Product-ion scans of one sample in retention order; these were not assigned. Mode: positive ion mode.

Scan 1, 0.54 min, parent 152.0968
[peak 84.9392 6 | peak 89.0601 100 | peak 104.0307 8 | peak 105.0454 8 | peak 126.0231 10 | peak 128.0211 7 | peak 133.0856 4 | peak 146.0275 7 | peak 146.9912 8 | peak 152.0986 8]

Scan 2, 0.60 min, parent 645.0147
[peak 304.9176 46 | peak 350.9454 30 | peak 384.4302 27 | peak 389.7992 18 | peak 433.8448 21 | peak 443.9563 21 | peak 486.8894 19 | peak 496.3237 24 | peak 531.8295 30 | peak 553.9365 24 | peak 602.0289 19 | peak 611.0802 30 | peak 627.1036 42 | peak 645.0128 100]

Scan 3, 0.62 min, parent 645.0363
[peak 162.9753 60 | peak 238.1150 41 | peak 251.2359 47 | peak 319.1921 45 | peak 355.0413 41 | peak 369.2326 41 | peak 405.4711 100 | peak 432.8777 57 | peak 437.1763 40 | peak 484.0786 41 | peak 512.7598 40 | peak 565.0378 40 | peak 570.5343 45 | peak 596.8900 40]

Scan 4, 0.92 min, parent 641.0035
[peak 177.8915 55 | peak 245.9349 57 | peak 305.3104 52 | peak 332.9339 52 | peak 352.0338 55 | peak 371.0152 45 | peak 384.9022 73 | peak 395.8070 91 | peak 434.1300 55 | peak 550.0485 48 | peak 596.0872 48 | peak 598.1950 64 | peak 602.0220 100 | peak 613.5663 55]

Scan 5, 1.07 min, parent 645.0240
[peak 164.9202 55 | peak 233.0020 50 | peak 287.9489 57 | peak 316.0976 43 | peak 439.0438 57 | peak 461.4717 67 | peak 488.8167 71 | peak 508.3604 67 | peak 550.0659 50 | peak 558.0186 40 | peak 564.9528 38 | peak 602.0255 100 | peak 607.8593 57 | peak 642.0096 62]

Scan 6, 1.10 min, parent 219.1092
[peak 90.0565 33 | peak 98.0225 11 | peak 117.0350 11 | peak 124.0729 11 | peak 160.9055 10 | peak 162.9265 9 | peak 174.0973 9 | peak 177.0200 26 | peak 186.9335 12 | peak 191.9959 9 | peak 202.1000 11 | peak 217.0771 14 | peak 217.1044 100 | peak 219.1066 42]

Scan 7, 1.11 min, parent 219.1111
[peak 116.0332 17 | peak 140.0760 24 | peak 154.9354 23 | peak 159.9394 24 | peak 174.0586 16 | peak 183.1185 17 | peak 190.1230 25 | peak 195.0851 20 | peak 200.9333 21 | peak 202.1125 16 | peak 203.1897 36 | peak 204.0987 22 | peak 214.9455 15 | peak 217.1022 100]

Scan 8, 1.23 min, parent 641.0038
[peak 189.9614 23 | peak 209.1298 34 | peak 245.9430 34 | peak 269.9315 26 | peak 434.1067 27 | peak 464.7526 25 | peak 517.9892 32 | peak 522.0113 23 | peak 562.6991 27 | peak 598.9557 23 | peak 600.7614 30 | peak 602.0219 44 | peak 637.9750 26 | peak 641.0096 100]

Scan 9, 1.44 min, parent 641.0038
[peak 293.0400 60 | peak 296.1724 68 | peak 323.8456 56 | peak 348.8820 48 | peak 350.9392 88 | peak 414.9914 64 | peak 415.9048 46 | peak 483.4820 60 | peak 547.9071 50 | peak 559.9293 50 | peak 578.1193 44 | peak 582.0116 50 | peak 602.0049 100 | peak 612.2987 66]

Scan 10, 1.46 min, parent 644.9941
[peak 231.0071 52 | peak 232.9196 48 | peak 267.9490 55 | peak 273.0452 34 | peak 307.0829 59 | peak 539.1047 47 | peak 550.7338 36 | peak 577.9012 33 | peak 644.9975 100]

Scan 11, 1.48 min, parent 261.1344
[peak 130.0822 60 | peak 152.9801 94 | peak 168.9683 71 | peak 185.0119 100 | peak 215.8779 57 | peak 234.8793 63]

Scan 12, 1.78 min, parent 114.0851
[peak 90.9464 100 | peak 101.9414 18]

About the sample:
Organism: Homo sapiens
Instrument: maXis impact HD
Preparation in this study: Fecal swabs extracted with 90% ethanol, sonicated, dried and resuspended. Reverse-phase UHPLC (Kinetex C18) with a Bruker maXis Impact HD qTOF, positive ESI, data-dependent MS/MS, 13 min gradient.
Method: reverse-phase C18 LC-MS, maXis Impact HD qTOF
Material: stool (fecal swab)
Extract: 90% ethanol-water
Study: American Gut Phase 1 - Metabolomics
